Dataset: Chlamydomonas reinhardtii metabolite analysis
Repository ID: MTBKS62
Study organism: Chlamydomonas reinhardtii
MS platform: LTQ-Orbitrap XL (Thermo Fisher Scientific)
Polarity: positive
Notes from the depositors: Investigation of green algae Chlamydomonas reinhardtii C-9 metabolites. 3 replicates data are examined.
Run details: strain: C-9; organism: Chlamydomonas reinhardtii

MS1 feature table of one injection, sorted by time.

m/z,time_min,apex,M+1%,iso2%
811.485,4.62,3.0e4,-,-
420.940,4.65,5.2e4,-,-
875.948,4.65,3.6e4,-,-
817.923,4.65,3.1e4,-,-
810.364,4.69,7.3e4,87,-
810.527,4.69,3.7e4,171,-
811.026,4.69,3.3e4,-,-
310.007,4.73,8.0e4,-,-
416.195,4.73,3.0e4,-,-
307.995,4.80,5.9e4,-,-
567.253,4.84,4.2e4,58,-
810.997,4.84,4.0e4,-,-
813.421,4.84,3.9e4,-,-
746.386,4.84,3.9e4,-,-
892.372,4.84,3.0e4,-,-
574.336,4.84,3.0e4,-,-
810.451,4.87,1.4e5,-,-
575.250,4.87,5.3e4,-,-
810.986,4.99,5.1e4,-,-
810.842,4.99,5.0e4,-,-
839.892,5.03,1.9e5,-,-
284.018,5.12,1.5e5,-,-
1066.640,5.12,1.4e5,40,-
266.232,5.12,8.3e4,-,-
1141.658,5.12,6.0e4,-,-
368.127,5.12,5.7e4,-,-
232.170,5.12,5.6e4,-,-
831.336,5.12,5.0e4,-,-
1081.610,5.12,4.5e4,-,-
158.096,5.12,3.1e4,-,-
184.112,5.17,1.4e5,-,-
272.191,5.17,3.9e4,-,-
229.141,5.22,5.4e4,-,-
1052.549,5.27,1.9e5,127,-
1341.855,5.27,1.2e5,-,-
938.589,5.27,9.3e4,-,-
305.211,5.30,1.9e5,-,-
712.610,5.30,1.8e5,-,-
720.577,5.30,1.6e5,-,-
713.612,5.30,1.5e5,-,-
762.515,5.30,1.3e5,-,-
583.435,5.30,1.3e5,-,-
313.274,5.34,1.9e5,-,-
198.787,5.34,1.4e5,-,-
751.536,5.34,1.4e5,-,-
1597.051,5.34,1.1e5,95,-
335.258,5.34,1.0e5,-,-
775.266,5.37,1.9e5,-,-
929.563,5.37,1.4e5,-,-
1312.820,5.37,1.3e5,58,-
1117.614,5.37,1.2e5,-,-
921.489,5.37,1.1e5,-,-
1267.710,5.37,1.0e5,-,-
522.376,5.37,4.8e4,-,-
257.616,5.40,1.7e5,-,-
1048.050,5.40,1.6e5,90,-
520.361,5.40,8.3e4,-,-
498.259,5.43,1.9e5,-,-
642.256,5.43,1.6e5,-,-
691.261,5.43,1.6e5,55,-
617.420,5.43,1.4e5,-,-
615.404,5.43,1.2e5,-,-
240.180,5.43,1.1e5,-,-
1066.640,5.43,8.1e4,-,-
195.123,5.43,7.5e4,-,-
876.430,5.43,6.9e4,-,-
217.105,5.43,6.9e4,-,-
228.269,5.43,6.5e4,-,-
721.433,5.43,6.4e4,-,-
450.261,5.43,6.1e4,-,-
207.159,5.43,5.9e4,-,-
1141.658,5.43,5.6e4,-,-
788.242,5.43,4.8e4,-,-
877.415,5.43,4.8e4,-,-
272.191,5.43,3.9e4,-,-
166.086,5.43,3.1e4,-,-
819.199,5.47,1.8e5,57,-
356.643,5.47,1.6e5,34,-
538.299,5.47,1.1e5,-,-
417.667,5.47,5.9e4,-,-
182.985,5.47,5.5e4,-,-
1134.623,5.47,5.3e4,99,-
712.280,5.47,5.2e4,-,-
411.704,5.47,4.4e4,-,-
810.947,5.47,3.7e4,-,-
1123.721,5.47,3.5e4,-,-
718.254,5.47,3.3e4,-,-
376.026,5.47,3.3e4,-,-
1157.610,5.47,3.2e4,-,-
286.015,5.47,3.1e4,-,-
232.118,5.47,3.0e4,-,-
554.264,5.52,3.4e4,-,-
658.251,5.52,3.3e4,-,-
895.424,5.56,1.1e5,74,-
264.232,5.61,1.4e5,-,-
1361.762,5.61,9.4e4,-,-
629.224,5.61,7.9e4,40,-
395.632,5.61,6.7e4,60,-
832.396,5.61,4.9e4,-,-
831.392,5.61,3.3e4,-,-
